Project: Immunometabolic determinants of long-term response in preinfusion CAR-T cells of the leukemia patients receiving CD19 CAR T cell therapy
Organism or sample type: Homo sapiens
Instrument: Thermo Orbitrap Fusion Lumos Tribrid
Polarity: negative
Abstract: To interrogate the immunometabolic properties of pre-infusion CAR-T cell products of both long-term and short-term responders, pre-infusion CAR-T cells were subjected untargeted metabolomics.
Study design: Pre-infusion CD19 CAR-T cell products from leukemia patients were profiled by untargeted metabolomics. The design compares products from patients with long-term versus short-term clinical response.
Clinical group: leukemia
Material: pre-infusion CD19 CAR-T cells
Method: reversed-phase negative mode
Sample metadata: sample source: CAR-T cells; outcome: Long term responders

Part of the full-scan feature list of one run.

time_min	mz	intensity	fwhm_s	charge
0.85	823.8464	2.5e5	2	-
0.85	614.8238	2.5e5	3	-
0.85	666.8426	2.3e5	6	-
0.85	530.8665	2.3e5	5	-
0.85	569.8513	2.1e5	5	-
0.85	682.8117	2.1e5	3	-
0.85	974.8300	2.0e5	5	-
0.85	637.8386	1.9e5	4	-
0.85	734.8295	1.9e5	3	-
0.85	600.8550	1.6e5	3	-
0.85	532.8673	1.6e5	4	-
0.85	464.8792	1.5e5	3	-
0.85	705.8263	1.4e5	3	-
0.85	111.0201	1.3e5	58	-
0.85	818.7880	1.3e5	3	-
0.85	668.8431	1.2e5	2	-
0.86	112.9994	3.0e5	12	-
0.86	883.8461	2.6e5	2	-
0.86	954.7615	2.5e5	2	-
0.86	786.3443	2.4e5	3	2
0.86	802.8168	2.3e5	2	-
0.86	888.3268	2.3e5	3	-
0.86	951.8350	2.3e5	5	-
0.86	922.3191	2.3e5	2	-
0.86	847.8114	2.3e5	4	-
0.86	737.8362	2.2e5	5	-
0.86	820.3375	2.2e5	3	-
0.86	857.8390	2.2e5	2	-
0.86	917.8397	2.1e5	2	-
0.86	750.7996	2.1e5	3	-
0.86	374.9071	2.0e5	3	-
0.86	865.8278	2.0e5	4	-
0.86	805.8246	1.9e5	3	-
0.86	925.8263	1.9e5	2	-
0.86	839.8178	1.8e5	4	-
0.86	854.3318	1.8e5	4	2
0.86	956.3113	1.8e5	2	-
0.86	933.8143	1.5e5	4	-
0.86	1061.8012	1.4e5	3	-
0.86	669.8482	1.4e5	4	-
0.86	797.8392	1.4e5	2	-
0.86	941.8002	1.3e5	3	-
0.86	580.8653	1.1e5	2	-
0.86	145.0508	9.7e4	49	-
0.87	161.0458	1.6e5	45	-
0.87	703.8429	1.5e5	2	-
0.87	117.0194	1.4e5	50	-
0.87	129.0195	1.2e5	52	-
0.87	831.8331	1.2e5	4	-
0.88	771.8314	1.4e5	4	-
0.89	518.8957	3.3e5	5	-
0.89	450.9081	2.7e5	5	-
0.90	1025.1460	3.6e5	2	-
0.90	1251.7667	3.6e5	2	-
0.90	1047.2945	3.6e5	3	2
0.90	1166.1145	3.4e5	4	-
0.90	1246.1141	3.4e5	3	-
0.90	1081.7884	3.4e5	3	-
0.90	1138.4588	3.4e5	2	-
0.90	1133.1360	3.4e5	2	-
0.90	1243.7697	3.3e5	2	-
0.90	1446.7320	3.3e5	2	-
0.90	586.8827	3.3e5	3	-
0.90	1110.4747	3.2e5	3	-
0.90	1007.4773	3.0e5	2	-
0.90	1345.2534	2.8e5	2	2
0.90	1337.2635	2.8e5	4	-
0.90	1415.3993	2.7e5	2	-
0.90	722.8587	2.5e5	3	-
0.90	1025.8106	2.5e5	2	-
0.90	1223.7842	2.4e5	4	-
0.90	1285.7539	2.3e5	3	-
0.90	1088.1435	2.3e5	4	-
0.90	1115.2823	2.2e5	3	-
0.90	654.8714	2.1e5	4	-
0.90	382.9205	1.9e5	3	-
0.91	756.8221	3.5e5	3	-
0.91	1143.4512	2.8e5	3	-
0.91	156.9758	2.5e5	5	-
0.91	1161.4562	2.4e5	3	-
0.91	1110.8052	2.0e5	4	-
0.94	160.9160	2.2e5	3	-
0.95	280.8748	2.3e5	3	-
0.95	534.6934	2.0e5	2	-
0.95	496.7216	1.7e5	3	-
0.95	338.8334	1.6e5	3	-
0.95	466.7326	1.4e5	3	-
0.96	504.6779	3.6e5	2	-
0.96	440.6808	3.6e5	2	-
0.96	506.6725	3.5e5	2	-
0.96	497.6810	3.4e5	2	-
0.96	552.6835	3.4e5	3	-
0.96	542.6335	3.4e5	2	-
0.96	450.7109	3.3e5	2	-
0.96	197.9720	3.1e5	3	-
0.96	286.7727	3.1e5	2	-
0.96	646.6195	3.0e5	2	-
0.96	428.7137	2.9e5	2	-
0.96	446.7199	2.8e5	3	-
0.96	448.7164	2.8e5	2	-
0.96	470.9241	2.8e5	2	-
0.96	586.6636	2.6e5	2	-
0.96	610.6419	2.6e5	2	-
0.96	353.0095	2.5e5	3	-
0.96	368.7576	2.5e5	3	-
0.96	282.7786	2.3e5	2	-
0.96	342.7347	2.2e5	2	-
0.96	286.8201	2.2e5	3	-
0.96	410.9683	1.9e5	3	-
0.96	412.9646	1.9e5	2	-
0.96	356.7780	1.8e5	3	-
0.96	424.7198	1.8e5	2	-
0.96	355.0062	1.7e5	2	-
0.96	122.0251	1.6e5	7	-
0.96	468.9269	1.4e5	2	-
0.97	394.7993	3.6e5	3	-
0.97	590.6567	3.6e5	2	-
0.97	494.7247	3.4e5	3	-
0.97	434.7690	3.4e5	3	-
0.97	648.6157	3.1e5	2	-
0.97	346.7761	3.1e5	3	-
0.97	590.7053	2.9e5	2	-
0.97	415.0101	2.9e5	3	-
0.97	492.7277	2.8e5	3	-
0.97	436.7659	2.7e5	3	-
0.97	366.7605	2.6e5	2	-
0.97	238.0955	2.5e5	4	-
0.97	554.6808	2.4e5	3	-
0.97	181.9667	2.3e5	3	-
0.97	416.7812	2.3e5	3	-
0.97	404.7347	2.3e5	2	-
0.97	238.8636	2.2e5	3	-
0.97	488.7172	2.1e5	2	-
0.97	592.7023	2.0e5	3	-
0.97	408.7766	1.9e5	3	-
0.97	508.7194	1.9e5	3	-
0.97	650.6612	1.9e5	2	-
0.97	344.7787	1.8e5	2	-
0.97	472.9687	1.7e5	3	-
0.97	486.7194	1.7e5	2	-
0.97	510.7171	1.6e5	2	-
0.97	594.6991	1.5e5	3	-
0.97	308.8016	1.2e5	3	-
0.97	474.9661	1.2e5	3	-
0.98	534.7435	3.3e5	4	-
0.98	452.7581	2.8e5	3	-
0.98	296.8698	2.2e5	5	-
0.98	594.7470	1.9e5	2	-
0.99	454.8037	3.3e5	5	-
0.99	128.0356	3.3e5	4	-
0.99	170.9028	3.2e5	3	-
0.99	476.7848	3.2e5	4	-
0.99	214.0492	3.1e5	4	-
0.99	478.8293	3.0e5	3	-
0.99	145.0624	2.9e5	2	-
0.99	132.0307	2.8e5	3	-
0.99	536.7878	2.5e5	3	-
0.99	218.0357	2.2e5	3	-
0.99	108.9023	2.2e5	3	-
0.99	348.8205	2.2e5	2	-
0.99	514.8062	2.1e5	3	-
0.99	286.9715	2.1e5	8	-
0.99	252.9061	2.1e5	6	-
0.99	510.7640	2.0e5	2	-
0.99	512.7613	1.9e5	2	-
0.99	248.8639	1.8e5	3	-
0.99	110.8994	1.5e5	2	-
0.99	410.8207	1.5e5	3	-
0.99	598.7892	1.3e5	3	-
0.99	290.8622	1.3e5	3	-
0.99	232.9028	1.2e5	7	-
0.99	316.9819	1.1e5	4	-
0.99	350.8184	1.1e5	3	-
0.99	335.0689	1.1e5	4	-
0.99	280.0367	1.0e5	3	-
0.99	656.7478	9.7e4	2	-
0.99	172.8998	9.6e4	2	-
0.99	534.9717	9.4e4	6	-
0.99	406.9306	7.6e4	7	-
1.00	576.8068	2.5e5	4	-
1.00	206.0014	1.2e5	2	-
1.00	407.9468	7.2e4	3	-
1.01	266.0055	3.7e5	3	-
1.01	166.8340	1.4e5	8	-
1.01	696.7661	1.2e5	2	-
1.01	197.0245	8.2e4	7	-
1.02	530.9817	1.5e5	7	-
1.02	221.0531	1.4e5	3	-
1.02	117.0197	1.4e5	17	-
1.02	674.7849	1.1e5	3	-
1.02	102.0564	8.1e4	4	-
1.02	196.9515	7.7e4	4	-
1.02	712.9407	5.6e4	5	-
1.02	652.9389	5.4e4	6	-
1.03	412.8837	3.7e5	4	-
1.03	654.9828	3.0e5	4	-
1.03	202.0253	3.0e5	4	-
1.03	169.8348	2.8e5	3	-
1.03	292.0733	1.9e5	4	-
1.03	354.0739	1.9e5	4	-
1.03	532.8427	1.7e5	4	-
1.03	532.9789	1.5e5	6	-
1.03	129.0199	1.3e5	11	-
1.03	399.0089	1.1e5	3	-
1.03	289.0339	1.1e5	7	-
1.03	244.0234	1.0e5	3	-
1.03	557.0050	9.8e4	4	-
1.03	956.9023	9.3e4	3	-
1.03	333.0609	8.1e4	6	-
1.03	171.0072	8.0e4	7	-
1.03	288.9506	7.6e4	7	-
1.03	676.9637	7.3e4	5	-
1.03	330.8802	6.5e4	5	-
1.03	162.0425	6.2e4	5	-
1.03	652.8015	5.9e4	3	-
1.03	774.9407	5.8e4	4	-
1.03	595.2050	5.4e4	3	-
1.03	650.9414	5.2e4	6	-
1.04	319.8125	3.5e5	5	-
1.04	857.1592	3.4e5	3	1
1.04	673.0192	3.4e5	3	-
1.04	695.0009	3.3e5	3	-
1.04	156.8664	3.1e5	6	-
1.04	348.9722	3.0e5	4	-
1.04	181.0392	3.0e5	3	-
1.04	587.1250	3.0e5	3	-
1.04	202.0490	3.0e5	4	-
1.04	481.9703	2.9e5	3	1
1.04	425.0929	2.8e5	3	-
1.04	592.9821	2.8e5	5	1
1.04	175.8405	2.6e5	8	-
1.04	493.0383	2.5e5	4	-
1.04	173.8433	2.5e5	8	-
1.04	547.1710	2.4e5	2	-
1.04	292.9243	2.3e5	3	-
1.04	431.0379	2.2e5	3	-
1.04	321.8098	2.2e5	6	-
1.04	201.9996	2.1e5	6	-
1.04	381.8130	2.0e5	4	-
1.04	168.9913	2.0e5	6	-
1.04	158.9259	1.9e5	6	-
1.04	167.8374	1.8e5	3	-
1.04	814.9605	1.7e5	3	-
1.04	527.1035	1.7e5	3	-
1.04	619.0056	1.7e5	4	-
1.04	553.0597	1.6e5	3	-
1.04	138.8906	1.5e5	5	-
1.04	612.9976	1.5e5	3	-
1.04	795.1584	1.4e5	3	-
1.04	326.9904	1.4e5	4	-
1.04	171.8322	1.4e5	3	-
1.04	225.8291	1.3e5	4	-
1.04	121.0449	1.3e5	8	-
1.04	184.9867	1.3e5	3	-
1.04	977.1194	1.2e5	3	-
1.04	507.9936	1.1e5	3	-
1.04	792.9781	1.1e5	4	-
1.04	835.1774	1.1e5	2	-
1.04	352.8624	1.1e5	6	-
1.04	550.9975	1.1e5	4	-
1.04	377.0873	1.0e5	6	-
1.04	170.8487	1.0e5	6	-
1.04	617.1358	1.0e5	3	-
1.04	178.2901	9.5e4	6	-
1.04	955.1366	8.7e4	2	-
1.04	503.9524	8.4e4	4	-
1.04	738.9656	8.3e4	3	-
1.04	433.0352	7.9e4	3	-
1.04	934.9198	7.9e4	2	-
1.04	912.9376	7.7e4	2	-
1.04	725.9308	7.7e4	3	-
1.04	255.8164	7.7e4	4	-
1.04	296.8961	7.5e4	7	-
1.04	161.8764	7.4e4	11	-
1.04	100.9340	7.3e4	6	-
1.04	543.9712	7.3e4	3	-
1.04	627.9546	5.8e4	4	-
1.04	797.1567	5.7e4	3	-
1.04	450.8401	5.3e4	4	-
1.04	490.9936	5.0e4	3	-
1.04	552.9930	4.9e4	3	-
1.05	211.8059	3.7e5	4	-
1.05	457.0309	3.2e5	4	-
1.05	836.9414	1.9e5	3	-
1.05	151.8748	1.9e5	6	-
1.05	609.1070	1.7e5	3	-
1.05	211.0020	1.5e5	6	-
1.05	115.9212	1.3e5	7	-
1.05	188.8669	1.3e5	11	-
1.05	605.9719	1.2e5	3	1
1.05	565.9528	1.2e5	3	-
1.05	403.7950	1.2e5	6	-
1.05	519.1586	1.1e5	3	-
1.05	161.8431	1.1e5	13	-
1.05	178.8347	1.1e5	8	-
1.05	378.9829	1.1e5	8	-
1.05	300.0499	1.0e5	7	-
1.05	213.8038	9.8e4	6	-
1.05	219.8397	8.8e4	4	-
1.05	656.9808	8.5e4	4	-
1.05	177.8376	8.1e4	8	-
1.05	446.9491	8.0e4	6	-
1.05	503.0144	7.7e4	3	-
1.05	158.8634	7.2e4	6	-
1.05	639.1191	7.0e4	3	-
1.05	576.9902	6.8e4	4	-
1.05	729.0666	6.6e4	3	-
1.05	505.9492	5.9e4	4	-
1.05	549.0864	5.7e4	3	-
1.05	449.0017	5.4e4	4	-
1.05	497.0244	5.3e4	5	-
1.05	420.6521	5.2e4	5	-
1.06	201.6825	3.1e5	4	-
1.06	197.8180	2.2e5	11	-
1.06	163.8402	1.1e5	11	-
1.06	210.8088	1.0e5	3	-
1.06	565.0144	7.7e4	4	-
1.06	371.0848	7.0e4	4	-
1.06	544.9787	6.7e4	4	-
1.06	273.0385	6.5e4	4	-
1.06	422.6487	6.3e4	3	-
1.06	546.9785	5.4e4	5	-
1.06	437.0718	1.7e5	4	-
1.06	288.9692	5.0e4	8	-
1.06	404.8037	4.8e4	4	-
1.07	165.0347	3.1e5	4	-
1.07	181.8398	2.5e5	11	-
1.07	245.0441	2.4e5	5	-
1.07	316.7087	2.3e5	7	-
1.07	158.8474	2.2e5	11	-
1.07	377.0685	1.4e5	4	-
1.07	318.7054	1.3e5	8	-
1.07	341.7946	1.1e5	12	-
1.07	222.8428	1.0e5	14	-
1.07	159.8794	9.9e4	11	-
1.07	145.0512	9.5e4	8	-
1.07	345.0809	8.6e4	3	-
1.07	203.8426	8.5e4	6	-
1.07	439.0880	5.6e4	4	-
1.07	339.0945	5.5e4	4	-
1.07	307.8150	4.8e4	4	-
1.08	112.9997	2.3e5	5	-
1.08	202.0433	1.3e5	3	-
1.08	131.0355	1.1e5	9	-
1.08	284.8436	8.7e4	7	-
1.08	190.8633	7.9e4	13	-
1.09	164.8400	1.9e5	8	-
1.09	314.7115	1.3e5	8	-
1.09	480.1857	1.3e5	3	-
1.09	297.7346	1.3e5	6	-
1.09	523.0791	1.3e5	3	-
1.09	295.7374	1.0e5	6	-
1.09	343.7916	8.7e4	9	-
1.09	354.8293	7.2e4	8	-
1.09	365.7736	6.9e4	3	-
1.09	328.8057	6.8e4	8	-
1.09	279.7943	6.6e4	8	-
1.09	294.8259	6.3e4	7	-
1.09	299.7313	6.2e4	5	-
1.09	202.8005	5.7e4	8	-
1.09	320.7032	5.7e4	4	-
1.09	474.7890	5.1e4	6	-
1.09	585.0798	5.1e4	3	-
1.10	166.8368	8.3e4	8	-
1.12	200.9670	8.1e4	11	-
1.15	425.0826	2.4e5	3	1
1.15	339.7503	1.2e5	8	-
1.15	268.8020	1.1e5	7	-
1.15	292.8286	6.8e4	8	-
1.15	270.7991	6.7e4	7	-
1.15	276.8362	6.4e4	7	-
1.15	294.8473	5.9e4	3	-
1.15	341.7472	5.7e4	8	-
1.16	305.8177	1.6e5	11	-
1.16	254.8541	1.0e5	5	-
1.16	202.0374	1.0e5	5	-
1.16	411.6552	9.8e4	3	-
1.16	413.6519	8.9e4	3	-
1.16	337.7532	7.8e4	8	-
1.16	363.7767	7.5e4	5	-
1.16	653.9386	6.6e4	3	-
1.16	415.6488	5.5e4	3	-
1.16	685.0096	5.3e4	4	-
1.16	296.8215	5.1e4	12	-
1.16	397.7092	5.0e4	6	-
1.17	174.8878	3.4e5	11	-
1.17	587.0318	2.1e5	4	1
1.17	176.8847	1.1e5	11	-
1.17	316.8550	1.0e5	11	-
1.17	226.0856	8.8e4	3	-
1.17	334.7953	8.2e4	4	-
1.17	338.8369	8.1e4	5	-
1.17	281.7913	6.7e4	8	-
1.17	347.0763	6.5e4	3	-
1.17	321.7610	6.4e4	8	-
1.17	332.7997	5.9e4	7	-
1.17	500.7016	5.4e4	2	-
1.17	644.9905	5.0e4	3	-
1.18	231.8639	2.3e5	5	-
1.18	241.7941	1.6e5	10	-
